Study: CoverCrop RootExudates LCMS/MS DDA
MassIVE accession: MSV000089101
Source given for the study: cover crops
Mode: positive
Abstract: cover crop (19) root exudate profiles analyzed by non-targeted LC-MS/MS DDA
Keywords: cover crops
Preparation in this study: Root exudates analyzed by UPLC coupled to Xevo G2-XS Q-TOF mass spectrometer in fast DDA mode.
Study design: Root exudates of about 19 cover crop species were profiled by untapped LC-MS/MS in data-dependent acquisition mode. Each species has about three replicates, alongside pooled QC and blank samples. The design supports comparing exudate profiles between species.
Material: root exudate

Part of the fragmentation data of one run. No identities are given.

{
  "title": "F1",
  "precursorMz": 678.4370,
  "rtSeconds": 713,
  "mz": [118.095, 138.099, 157.081, 247.059, 301.077, 369.856, 413.357, 417.343, 430.356, 497.221, 516.756, 587.370, 607.032, 630.602, 655.407, 655.757, 664.324, 670.387],
  "height": [0.308, 0.477, 0.420, 0.337, 0.477, 0.234, 0.299, 0.374, 0.308, 0.364, 0.337, 0.252, 0.327, 0.280, 0.383, 1.000, 0.271, 0.318]
}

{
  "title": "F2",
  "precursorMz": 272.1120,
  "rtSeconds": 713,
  "mz": [148.084, 148.090, 173.111, 179.090, 182.055, 196.061, 226.870, 228.174, 230.141, 243.209, 254.243, 255.100, 255.254, 256.114, 257.122, 258.126, 269.985, 272.109],
  "height": [0.315, 0.318, 0.364, 0.394, 0.318, 0.333, 0.333, 0.318, 1.000, 0.364, 0.364, 0.318, 0.485, 0.364, 1.000, 0.561, 0.515, 0.606]
}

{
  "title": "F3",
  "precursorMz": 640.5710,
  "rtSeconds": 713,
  "mz": [255.232, 283.264, 283.289, 284.264, 284.282, 311.296],
  "height": [0.119, 1.000, 0.032, 0.138, 0.026, 0.120]
}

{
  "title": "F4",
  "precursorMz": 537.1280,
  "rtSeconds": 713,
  "mz": [147.067, 164.932, 222.090, 223.068, 267.002, 281.050, 341.028, 355.066, 355.094, 356.081, 359.037, 360.327, 413.801, 415.037, 429.843, 455.839, 497.342, 517.828],
  "height": [0.380, 0.272, 0.446, 0.793, 0.772, 0.879, 0.478, 0.522, 1.000, 0.848, 0.359, 0.261, 0.424, 0.261, 0.250, 0.261, 0.359, 0.250]
}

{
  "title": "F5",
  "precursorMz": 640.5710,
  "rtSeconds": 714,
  "mz": [255.231, 256.235, 283.263, 284.270, 311.298, 312.302],
  "height": [0.159, 0.031, 1.000, 0.053, 0.156, 0.030]
}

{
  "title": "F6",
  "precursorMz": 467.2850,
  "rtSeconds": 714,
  "mz": [64.978, 131.069, 149.041, 189.009, 237.157, 248.046, 264.844, 281.160, 301.080, 385.180, 385.310, 400.072, 427.242, 427.338, 451.504],
  "height": [0.419, 0.233, 0.244, 0.244, 0.244, 0.337, 0.244, 0.372, 0.279, 0.209, 0.233, 0.326, 1.000, 0.244, 0.209]
}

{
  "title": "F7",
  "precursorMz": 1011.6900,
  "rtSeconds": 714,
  "mz": [340.099, 560.346, 676.450, 695.738, 717.466, 773.963, 775.350, 832.923, 833.027, 888.878, 960.257, 971.192, 984.638, 985.464, 993.525, 1002.280, 1005.300, 1011.683],
  "height": [0.017, 0.014, 0.014, 0.014, 0.047, 0.012, 0.026, 0.012, 0.012, 0.013, 0.023, 0.011, 0.022, 0.011, 0.013, 0.011, 0.011, 1.000]
}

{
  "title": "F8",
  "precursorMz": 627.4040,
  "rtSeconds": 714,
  "mz": [218.066, 228.942, 249.099, 296.918, 310.030, 317.280, 359.121, 415.252, 415.270, 450.930, 467.048, 520.456, 552.021, 560.131, 577.357, 577.793, 606.875, 609.081],
  "height": [0.462, 0.481, 0.481, 0.654, 0.462, 0.404, 1.000, 0.500, 0.442, 0.769, 0.500, 0.692, 0.634, 0.442, 0.462, 0.423, 0.634, 0.423]
}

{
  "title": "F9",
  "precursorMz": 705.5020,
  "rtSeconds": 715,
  "mz": [87.050, 96.092, 287.107, 377.244, 382.147, 416.084, 461.926, 476.374, 503.333, 537.148, 563.502, 564.513, 594.947, 618.312, 623.890, 649.821, 671.440, 685.442],
  "height": [0.084, 0.152, 0.101, 0.138, 0.108, 0.091, 0.088, 0.165, 0.084, 0.091, 0.101, 1.000, 0.091, 0.091, 0.142, 0.122, 0.213, 0.095]
}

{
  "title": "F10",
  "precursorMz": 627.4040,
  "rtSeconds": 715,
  "mz": [118.096, 173.111, 175.138, 233.178, 286.276, 296.976, 308.869, 364.070, 388.726, 427.422, 462.441, 481.318, 502.020, 502.956, 560.139, 581.449, 586.208, 588.287],
  "height": [0.571, 0.273, 0.428, 1.000, 0.286, 0.377, 0.273, 0.312, 0.286, 0.506, 0.312, 0.766, 0.325, 0.390, 0.312, 0.286, 0.338, 0.558]
}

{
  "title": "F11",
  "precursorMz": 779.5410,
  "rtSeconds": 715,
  "mz": [173.114, 221.177, 237.158, 259.165, 299.961, 342.128, 361.072, 381.291, 400.692, 401.265, 423.156, 433.245, 538.342, 634.545, 642.357, 663.616, 733.816, 779.549],
  "height": [0.008, 0.009, 0.007, 0.009, 0.008, 0.009, 0.007, 0.024, 0.028, 0.007, 0.009, 0.007, 0.008, 0.010, 0.007, 0.012, 0.007, 1.000]
}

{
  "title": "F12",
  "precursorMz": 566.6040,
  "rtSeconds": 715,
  "mz": [121.099, 264.878, 276.162, 300.123, 331.072, 338.254, 373.227, 386.733, 394.301, 399.291, 409.259, 465.086, 465.874, 485.263, 507.353, 525.622, 544.953, 548.372],
  "height": [0.206, 0.196, 0.258, 0.299, 0.217, 0.340, 0.217, 0.268, 0.247, 0.412, 0.196, 1.000, 0.227, 0.299, 0.217, 0.258, 0.289, 0.258]
}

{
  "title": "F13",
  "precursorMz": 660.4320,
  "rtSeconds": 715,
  "mz": [186.123, 233.194, 296.994, 301.075, 344.031, 349.218, 391.059, 480.677, 528.805, 545.237, 548.273, 609.418, 615.383, 619.318, 620.425, 623.475, 627.409, 640.760],
  "height": [0.417, 0.345, 0.488, 1.000, 0.298, 0.298, 0.298, 0.274, 0.393, 0.405, 0.309, 0.309, 0.286, 0.440, 0.369, 0.274, 0.572, 0.333]
}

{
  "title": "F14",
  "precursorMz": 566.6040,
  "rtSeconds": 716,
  "mz": [103.074, 119.086, 132.041, 164.162, 180.114, 226.947, 245.189, 251.124, 269.086, 283.173, 294.262, 313.313, 324.852, 331.272, 398.029, 406.321, 489.165, 566.612],
  "height": [0.059, 0.059, 0.120, 0.066, 0.051, 0.053, 0.051, 0.066, 0.053, 0.053, 0.081, 0.061, 0.059, 0.242, 0.056, 0.081, 0.074, 1.000]
}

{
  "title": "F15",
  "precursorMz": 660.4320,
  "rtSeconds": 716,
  "mz": [117.093, 133.091, 176.141, 223.099, 291.158, 393.227, 403.243, 442.265, 470.316, 487.270, 564.376, 601.377, 605.383, 615.071, 617.108, 619.317, 642.385, 643.444],
  "height": [0.238, 0.786, 0.333, 0.286, 0.250, 0.238, 1.000, 0.440, 0.536, 0.274, 0.238, 0.250, 0.262, 0.607, 0.286, 0.274, 0.428, 0.428]
}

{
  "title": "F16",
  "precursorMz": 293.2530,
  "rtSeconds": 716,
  "mz": [81.065, 81.069, 81.075, 93.064, 93.069, 95.084, 95.094, 97.067, 107.081, 109.102, 109.111, 182.095, 195.104, 233.135, 233.232, 263.083, 278.095, 278.114],
  "height": [0.460, 1.000, 0.477, 0.440, 0.648, 0.574, 0.965, 0.782, 0.461, 0.791, 0.599, 0.452, 0.513, 0.403, 0.538, 0.403, 0.562, 0.587]
}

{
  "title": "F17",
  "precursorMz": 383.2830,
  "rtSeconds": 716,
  "mz": [93.030, 95.082, 96.928, 192.088, 198.055, 199.022, 209.077, 249.823, 257.185, 309.181, 311.134, 324.998, 342.280, 343.303, 349.186, 351.217, 366.234, 367.244],
  "height": [0.414, 0.414, 0.569, 0.414, 1.000, 0.535, 0.828, 0.948, 0.518, 0.431, 0.621, 0.414, 0.500, 0.431, 0.414, 0.397, 0.690, 0.673]
}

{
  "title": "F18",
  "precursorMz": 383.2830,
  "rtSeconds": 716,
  "mz": [135.037, 144.086, 165.036, 184.132, 194.099, 195.061, 210.885, 225.096, 244.216, 260.200, 268.133, 283.154, 307.030, 341.283, 343.282, 365.297, 366.210, 366.239],
  "height": [0.473, 0.473, 0.527, 0.818, 0.600, 0.981, 0.709, 0.473, 0.600, 1.000, 0.600, 0.473, 0.891, 0.654, 0.854, 0.564, 0.473, 0.854]
}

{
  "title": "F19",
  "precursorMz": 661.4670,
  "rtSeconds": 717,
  "mz": [59.054, 103.079, 163.111, 171.175, 173.168, 192.123, 215.159, 301.088, 515.844, 539.362, 543.251, 553.221, 556.929, 615.307, 627.415, 627.444, 646.721, 652.446],
  "height": [1.000, 0.476, 0.329, 0.329, 0.548, 0.411, 0.438, 0.329, 0.671, 0.425, 0.370, 0.397, 0.356, 0.384, 0.849, 0.589, 0.342, 0.342]
}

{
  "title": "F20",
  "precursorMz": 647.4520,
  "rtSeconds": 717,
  "mz": [175.140, 194.134, 214.158, 291.216, 336.194, 371.695, 503.342, 610.432, 619.406, 638.405],
  "height": [0.902, 0.964, 1.000, 0.714, 0.660, 0.714, 0.714, 0.714, 1.000, 0.696]
}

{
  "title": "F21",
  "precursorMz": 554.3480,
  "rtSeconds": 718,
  "mz": [71.085, 89.060, 89.066, 117.092, 127.146, 133.083, 133.094, 177.114, 221.139, 244.101, 321.238, 327.201, 365.158, 372.354, 381.129, 394.244, 500.372, 514.345],
  "height": [0.257, 1.000, 0.364, 0.189, 0.177, 0.812, 0.762, 0.238, 0.171, 0.171, 0.281, 0.489, 0.171, 0.208, 0.177, 0.354, 0.220, 0.202]
}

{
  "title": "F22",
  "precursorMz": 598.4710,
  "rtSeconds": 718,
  "mz": [89.059, 89.065, 127.153, 133.086, 164.087, 165.128, 177.099, 231.192, 299.292, 343.321, 361.084, 371.233, 371.242, 531.310, 537.448, 541.400, 572.370, 581.462],
  "height": [0.198, 0.249, 0.177, 1.000, 0.093, 0.075, 0.084, 0.105, 0.207, 0.081, 0.156, 0.252, 0.099, 0.225, 0.141, 0.087, 0.150, 0.261]
}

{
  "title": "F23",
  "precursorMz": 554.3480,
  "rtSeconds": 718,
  "mz": [85.107, 89.060, 89.067, 133.084, 133.093, 134.093, 177.116, 203.172, 205.124, 327.205, 340.045, 352.291, 359.227, 384.205, 449.380, 467.246, 493.403, 537.438],
  "height": [0.251, 0.913, 0.647, 1.000, 0.545, 0.237, 0.504, 0.279, 0.181, 0.181, 0.188, 0.209, 0.202, 0.271, 0.306, 0.188, 0.265, 0.474]
}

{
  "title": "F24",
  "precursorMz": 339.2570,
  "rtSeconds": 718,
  "mz": [93.067, 95.093, 125.067, 126.094, 133.099, 136.055, 151.146, 199.074, 214.209, 221.115, 233.193, 235.137, 241.183, 249.125, 284.135, 299.111, 322.247, 327.026],
  "height": [0.744, 0.860, 0.930, 0.465, 0.465, 0.581, 0.465, 0.465, 0.535, 0.558, 0.465, 0.814, 0.651, 1.000, 0.628, 0.558, 0.628, 0.558]
}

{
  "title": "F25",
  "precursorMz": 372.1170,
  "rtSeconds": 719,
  "mz": [121.064, 121.072, 149.093, 149.102, 166.988, 167.993, 168.003, 260.022, 261.024, 261.035, 316.084, 317.087],
  "height": [0.045, 0.022, 0.074, 0.042, 0.043, 0.021, 0.022, 0.443, 0.030, 0.020, 1.000, 0.168]
}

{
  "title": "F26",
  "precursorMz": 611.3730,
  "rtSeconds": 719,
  "mz": [139.915, 177.111, 202.974, 283.256, 284.271, 301.265, 346.105, 398.062, 416.204, 491.211, 495.311, 517.346, 531.086, 562.364, 567.446, 569.881, 570.387, 584.171],
  "height": [0.394, 0.296, 0.380, 0.577, 0.394, 0.324, 0.296, 0.408, 0.380, 0.380, 0.324, 0.479, 0.324, 0.338, 0.338, 1.000, 0.394, 0.352]
}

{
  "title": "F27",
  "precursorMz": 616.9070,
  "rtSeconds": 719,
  "mz": [99.079, 133.097, 147.104, 177.116, 208.993, 215.170, 224.984, 276.188, 303.195, 335.058, 404.205, 487.285, 520.383, 534.959, 571.438, 580.326, 596.893, 608.880],
  "height": [0.509, 0.728, 0.946, 0.818, 1.000, 0.400, 0.491, 0.418, 0.600, 0.436, 0.455, 0.455, 0.455, 0.473, 0.527, 0.436, 0.418, 0.709]
}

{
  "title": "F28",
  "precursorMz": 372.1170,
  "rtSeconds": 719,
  "mz": [121.066, 149.097, 149.105, 166.987, 167.997, 260.019, 316.083, 317.087],
  "height": [0.060, 0.153, 0.040, 0.024, 0.034, 0.426, 1.000, 0.124]
}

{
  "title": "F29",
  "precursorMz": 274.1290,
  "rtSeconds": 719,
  "mz": [91.057, 105.068, 108.053, 131.059, 159.084, 190.066, 190.112, 219.122, 230.252, 234.145, 256.268, 258.119, 258.136, 258.214, 259.093, 259.139, 259.155, 260.134],
  "height": [0.076, 0.076, 0.076, 0.088, 0.205, 0.107, 0.080, 0.072, 0.339, 0.095, 0.103, 0.205, 0.118, 0.072, 0.084, 1.000, 0.419, 0.084]
}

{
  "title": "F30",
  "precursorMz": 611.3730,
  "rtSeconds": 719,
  "mz": [87.040, 89.060, 131.108, 133.092, 161.108, 165.099, 233.044, 249.054, 253.260, 284.274, 302.070, 319.254, 357.054, 361.282, 367.129, 373.274, 465.331, 584.521],
  "height": [0.328, 0.359, 0.312, 0.406, 0.375, 0.797, 0.594, 0.328, 0.328, 1.000, 0.359, 0.406, 0.359, 0.453, 0.344, 0.328, 0.312, 0.328]
}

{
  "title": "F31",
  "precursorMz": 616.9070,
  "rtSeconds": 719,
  "mz": [81.030, 177.100, 216.142, 257.001, 277.218, 323.152, 339.176, 389.162, 391.076, 413.746, 429.293, 497.374, 521.232, 555.400, 583.378, 588.639, 592.026, 597.053],
  "height": [0.694, 0.531, 0.490, 0.592, 0.796, 0.510, 0.490, 0.531, 0.673, 1.000, 0.490, 0.592, 0.490, 0.571, 0.571, 0.796, 0.612, 0.571]
}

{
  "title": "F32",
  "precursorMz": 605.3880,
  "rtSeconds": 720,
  "mz": [117.091, 117.096, 595.249],
  "height": [0.616, 1.000, 0.947]
}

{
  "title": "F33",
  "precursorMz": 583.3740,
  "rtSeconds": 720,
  "mz": [89.060, 101.058, 137.062, 160.115, 167.108, 173.097, 281.195, 291.215, 295.038, 300.285, 310.306, 400.276, 421.286, 451.944, 464.204, 466.920, 490.250, 577.784],
  "height": [0.593, 0.395, 0.469, 0.790, 0.259, 0.259, 0.296, 0.272, 0.358, 0.556, 0.284, 0.333, 0.309, 0.395, 1.000, 0.259, 0.321, 0.445]
}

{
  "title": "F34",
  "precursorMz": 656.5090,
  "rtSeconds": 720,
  "mz": [89.057, 103.075, 113.146, 131.104, 133.086, 147.107, 191.127, 234.128, 257.247, 301.280, 302.296, 401.235, 424.276, 439.221, 531.405, 572.415, 572.930, 639.498],
  "height": [0.561, 0.386, 0.316, 0.298, 0.588, 0.517, 0.526, 0.316, 0.763, 1.000, 0.316, 0.289, 0.360, 0.263, 0.421, 0.333, 0.263, 0.325]
}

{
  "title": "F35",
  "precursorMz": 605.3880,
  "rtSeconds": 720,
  "mz": [187.031, 389.002, 437.233],
  "height": [0.845, 1.000, 0.978]
}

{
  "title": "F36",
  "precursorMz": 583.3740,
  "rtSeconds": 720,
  "mz": [117.091, 119.099, 175.140, 177.115, 191.143, 205.079, 273.049, 292.256, 328.200, 371.232, 387.249, 483.808, 523.456, 533.618, 542.975, 554.869, 555.359, 562.203],
  "height": [0.328, 1.000, 0.953, 0.438, 0.312, 0.438, 0.469, 0.312, 0.375, 0.469, 0.391, 0.438, 0.328, 0.359, 0.406, 0.406, 0.438, 0.609]
}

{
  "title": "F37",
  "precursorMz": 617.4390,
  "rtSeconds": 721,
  "mz": [115.072, 167.058, 175.132, 325.220, 326.202, 367.207, 372.237, 456.393, 486.315, 519.381, 523.736, 535.356, 553.268, 573.322, 583.390, 599.389, 603.362, 605.388],
  "height": [0.263, 0.526, 0.263, 0.553, 0.461, 0.329, 0.263, 1.000, 0.474, 0.329, 0.329, 0.290, 0.303, 0.329, 0.697, 0.526, 0.382, 0.329]
}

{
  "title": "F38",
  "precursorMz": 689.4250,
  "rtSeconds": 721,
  "mz": [89.064, 140.068, 177.137, 187.066, 217.066, 261.040, 351.112, 457.780, 486.129, 492.917, 503.270, 515.118, 553.010, 586.900, 621.909, 655.325, 664.995, 670.412],
  "height": [0.550, 0.433, 0.450, 0.433, 1.000, 0.750, 0.750, 0.400, 0.433, 0.383, 0.717, 0.550, 0.600, 0.500, 0.766, 0.400, 0.483, 0.400]
}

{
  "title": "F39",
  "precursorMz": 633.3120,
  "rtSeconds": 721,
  "mz": [101.058, 175.041, 188.109, 286.956, 330.198, 347.143, 355.287, 378.179, 390.872, 398.099, 422.187, 472.776, 514.389, 548.572, 553.373, 571.459, 592.620, 611.393],
  "height": [0.312, 0.598, 0.624, 0.299, 0.325, 0.338, 0.351, 0.299, 0.299, 0.429, 0.403, 0.377, 0.312, 0.312, 0.416, 1.000, 0.377, 0.559]
}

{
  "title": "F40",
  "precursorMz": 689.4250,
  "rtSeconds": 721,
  "mz": [125.027, 145.128, 250.154, 274.187, 276.125, 304.119, 387.186, 400.677, 430.080, 464.255, 492.837, 519.253, 533.488, 549.500, 597.052, 599.156, 621.419, 661.421],
  "height": [0.463, 1.000, 0.445, 0.445, 0.445, 0.371, 0.407, 0.463, 0.371, 0.426, 0.352, 0.371, 0.519, 0.685, 0.445, 0.574, 0.407, 0.537]
}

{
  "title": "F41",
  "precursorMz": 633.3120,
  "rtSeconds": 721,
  "mz": [220.132, 279.095, 331.122, 354.327, 429.084, 457.995, 485.846, 500.307, 503.268, 503.337, 513.372, 519.317, 520.814, 521.314, 534.279, 573.777, 594.356, 624.868],
  "height": [0.488, 1.000, 0.903, 0.488, 0.463, 0.707, 0.854, 0.805, 0.610, 0.488, 0.512, 0.756, 0.488, 0.488, 0.512, 0.512, 0.463, 0.781]
}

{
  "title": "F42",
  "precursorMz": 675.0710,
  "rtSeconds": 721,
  "mz": [115.080, 133.084, 185.113, 203.008, 223.143, 295.231, 301.866, 329.195, 331.206, 390.266, 405.227, 489.338, 507.941, 594.648, 607.292, 620.966, 634.388, 653.441],
  "height": [0.469, 0.875, 0.484, 0.609, 0.500, 0.843, 0.547, 1.000, 0.453, 0.797, 0.500, 0.422, 0.594, 0.578, 0.703, 0.453, 0.515, 0.750]
}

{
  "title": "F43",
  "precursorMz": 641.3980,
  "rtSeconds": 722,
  "mz": [101.063, 103.074, 121.067, 123.130, 190.093, 203.109, 270.254, 285.273, 340.148, 404.939, 407.215, 429.004, 489.931, 492.652, 575.284, 579.437, 582.532, 635.989],
  "height": [0.590, 0.641, 0.513, 0.923, 0.641, 0.666, 0.615, 0.513, 0.513, 0.666, 0.718, 0.590, 1.000, 0.538, 0.641, 0.564, 0.615, 0.615]
}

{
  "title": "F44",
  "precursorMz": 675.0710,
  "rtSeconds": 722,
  "mz": [57.030, 133.092, 157.120, 233.185, 250.895, 285.188, 296.001, 387.237, 409.369, 445.529, 453.986, 463.304, 529.369, 556.544, 563.375, 564.393, 627.205, 639.358],
  "height": [0.732, 0.965, 0.482, 0.840, 0.375, 0.500, 0.393, 1.000, 0.447, 0.375, 0.393, 0.554, 0.393, 0.429, 0.447, 0.393, 0.411, 0.518]
}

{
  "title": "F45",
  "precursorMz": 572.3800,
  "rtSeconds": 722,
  "mz": [99.080, 117.089, 175.134, 179.113, 218.192, 225.160, 228.008, 229.191, 253.197, 255.148, 331.218, 388.022, 390.268, 447.985, 488.377, 491.145, 509.877, 532.013],
  "height": [0.303, 0.591, 0.333, 0.439, 0.394, 0.515, 0.348, 0.333, 0.455, 0.318, 1.000, 0.424, 0.455, 0.455, 0.348, 0.333, 0.318, 0.773]
}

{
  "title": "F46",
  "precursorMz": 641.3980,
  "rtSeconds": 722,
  "mz": [132.110, 263.151, 277.102, 290.981, 308.187, 311.292, 318.971, 322.344, 357.071, 398.102, 410.392, 459.202, 462.827, 468.859, 524.858, 599.377, 605.405, 641.400],
  "height": [0.027, 0.035, 0.027, 0.027, 0.045, 0.027, 0.058, 0.065, 0.039, 0.062, 0.035, 0.038, 0.034, 0.039, 0.028, 0.032, 0.032, 1.000]
}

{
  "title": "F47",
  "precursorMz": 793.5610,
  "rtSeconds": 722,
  "mz": [117.094, 251.170, 277.215, 306.220, 326.295, 406.763, 445.308, 569.117, 569.905, 642.548, 653.382, 664.441, 667.497, 682.451, 757.243, 766.474, 793.565],
  "height": [0.018, 0.013, 0.014, 0.012, 0.032, 0.012, 0.012, 0.021, 0.015, 0.014, 0.016, 0.050, 0.014, 0.018, 0.019, 0.014, 1.000]
}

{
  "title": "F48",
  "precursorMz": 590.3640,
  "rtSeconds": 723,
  "mz": [83.091, 101.064, 117.092, 175.136, 200.951, 207.071, 213.039, 282.989, 305.035, 343.250, 369.047, 422.278, 424.942, 456.309, 559.320, 562.712, 572.478, 584.355],
  "height": [0.229, 0.280, 1.000, 0.330, 0.330, 0.246, 0.212, 0.203, 0.246, 0.280, 0.271, 0.280, 0.508, 0.322, 0.212, 0.246, 0.483, 0.288]
}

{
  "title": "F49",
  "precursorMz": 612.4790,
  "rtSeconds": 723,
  "mz": [133.088, 161.125, 162.127, 169.193, 175.141, 237.014, 256.799, 257.242, 257.256, 301.274, 315.289, 315.301, 396.782, 417.367, 450.936, 503.420, 523.246, 529.328],
  "height": [0.576, 0.959, 0.384, 0.399, 0.561, 0.487, 0.517, 1.000, 0.812, 0.620, 0.517, 0.660, 0.546, 0.635, 0.487, 0.384, 0.384, 0.384]
}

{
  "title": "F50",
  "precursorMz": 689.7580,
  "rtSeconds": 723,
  "mz": [98.925, 135.038, 180.156, 213.104, 214.134, 221.158, 249.116, 266.184, 268.143, 310.319, 371.031, 457.315, 516.965, 544.397, 549.489, 578.982, 631.494, 645.159],
  "height": [1.000, 0.352, 0.422, 0.352, 0.549, 0.662, 0.394, 0.409, 0.366, 0.465, 0.352, 0.817, 0.352, 0.606, 0.352, 0.451, 0.422, 0.718]
}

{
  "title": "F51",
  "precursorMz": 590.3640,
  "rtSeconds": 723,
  "mz": [117.090, 173.060, 210.071, 267.200, 278.146, 312.052, 385.257, 387.133, 388.121, 388.740, 392.310, 396.390, 498.077, 507.272, 533.469, 552.919, 563.017, 563.273],
  "height": [0.981, 0.611, 0.926, 0.852, 0.370, 0.852, 0.389, 0.444, 0.407, 0.426, 0.370, 0.389, 0.870, 0.703, 0.741, 0.370, 1.000, 0.481]
}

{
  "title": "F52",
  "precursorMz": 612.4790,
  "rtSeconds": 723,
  "mz": [71.088, 89.060, 103.079, 147.073, 228.192, 257.246, 271.266, 306.256, 316.302, 353.209, 373.339, 403.015, 453.025, 478.341, 508.413, 532.400, 568.485, 571.831],
  "height": [0.431, 0.618, 0.275, 0.323, 0.323, 1.000, 0.860, 0.343, 0.304, 0.275, 0.284, 0.363, 0.284, 0.402, 0.490, 0.461, 0.333, 0.275]
}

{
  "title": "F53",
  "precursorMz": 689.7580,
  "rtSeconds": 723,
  "mz": [89.053, 177.100, 188.118, 193.132, 227.138, 299.293, 303.977, 440.940, 464.358, 468.335, 558.346, 583.375, 630.554, 653.448, 661.473, 662.432, 662.548, 689.752],
  "height": [0.083, 0.092, 0.096, 0.108, 0.117, 0.083, 0.087, 0.266, 0.075, 0.142, 0.083, 0.083, 0.100, 0.096, 0.096, 0.079, 0.092, 1.000]
}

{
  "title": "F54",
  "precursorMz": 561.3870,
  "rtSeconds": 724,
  "mz": [59.050, 117.085, 117.093, 133.093, 175.036, 175.137, 265.103, 335.193, 345.151, 359.191, 367.175, 367.197, 394.301, 421.194, 521.283, 544.435, 546.158, 561.392],
  "height": [0.122, 0.044, 0.197, 0.040, 0.052, 0.052, 0.054, 0.042, 0.038, 0.038, 0.042, 0.040, 0.044, 0.048, 0.040, 0.042, 0.050, 1.000]
}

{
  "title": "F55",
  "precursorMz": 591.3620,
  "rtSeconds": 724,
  "mz": [73.032, 95.090, 117.093, 163.033, 175.127, 175.134, 230.255, 337.250, 341.160, 373.090, 375.303, 443.199, 448.221, 461.334, 467.202, 528.386, 556.021, 575.586],
  "height": [0.315, 0.382, 1.000, 0.258, 0.281, 0.587, 0.270, 0.326, 0.326, 0.315, 0.270, 0.270, 0.820, 0.258, 0.427, 0.292, 0.539, 0.303]
}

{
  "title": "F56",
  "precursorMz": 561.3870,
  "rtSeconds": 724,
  "mz": [108.084, 117.090, 142.937, 162.119, 175.128, 232.124, 239.244, 301.189, 316.123, 322.350, 417.330, 418.238, 430.255, 433.270, 521.311, 525.115, 541.259, 551.714],
  "height": [0.403, 1.000, 0.202, 0.202, 0.193, 0.193, 0.193, 0.361, 0.202, 0.555, 0.496, 0.210, 0.378, 0.277, 0.512, 0.252, 0.210, 0.185]
}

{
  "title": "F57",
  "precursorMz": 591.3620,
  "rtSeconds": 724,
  "mz": [117.092, 175.142, 261.083, 267.150, 283.139, 307.163, 325.277, 355.130, 367.204, 380.249, 391.211, 429.382, 437.414, 445.289, 445.357, 493.507, 505.369, 528.827],
  "height": [0.524, 0.390, 0.210, 0.228, 0.219, 0.257, 0.314, 0.248, 0.200, 1.000, 0.210, 0.257, 0.276, 0.371, 0.200, 0.524, 0.381, 0.248]
}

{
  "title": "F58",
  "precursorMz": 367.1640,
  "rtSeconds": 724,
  "mz": [109.105, 110.102, 160.113, 202.039, 209.902, 219.106, 227.145, 238.090, 241.205, 249.111, 267.162, 279.125, 286.181, 326.311, 326.933, 334.208, 350.206, 350.222],
  "height": [0.426, 0.389, 0.481, 0.629, 0.426, 0.481, 0.463, 0.444, 0.556, 0.444, 0.852, 0.389, 0.426, 0.556, 0.463, 0.574, 1.000, 0.574]
}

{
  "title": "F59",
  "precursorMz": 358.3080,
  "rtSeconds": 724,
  "mz": [83.046, 91.054, 116.055, 119.084, 132.100, 141.019, 141.044, 143.964, 171.120, 231.089, 231.129, 276.220, 287.238, 291.052, 299.188, 330.182, 331.239, 358.312],
  "height": [0.204, 0.339, 0.287, 0.452, 0.211, 0.256, 0.287, 0.445, 0.226, 0.211, 0.204, 0.332, 0.234, 0.219, 0.483, 0.226, 0.249, 1.000]
}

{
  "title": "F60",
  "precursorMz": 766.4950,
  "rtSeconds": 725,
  "mz": [117.097, 175.134, 190.005, 280.160, 369.052, 377.291, 408.697, 432.756, 439.289, 549.337, 573.195, 624.309, 673.949, 714.948, 738.790, 758.256, 764.169, 766.504],
  "height": [0.019, 0.016, 0.022, 0.017, 0.019, 0.015, 0.018, 0.019, 0.015, 0.033, 0.021, 0.021, 0.025, 0.016, 0.021, 0.025, 0.017, 1.000]
}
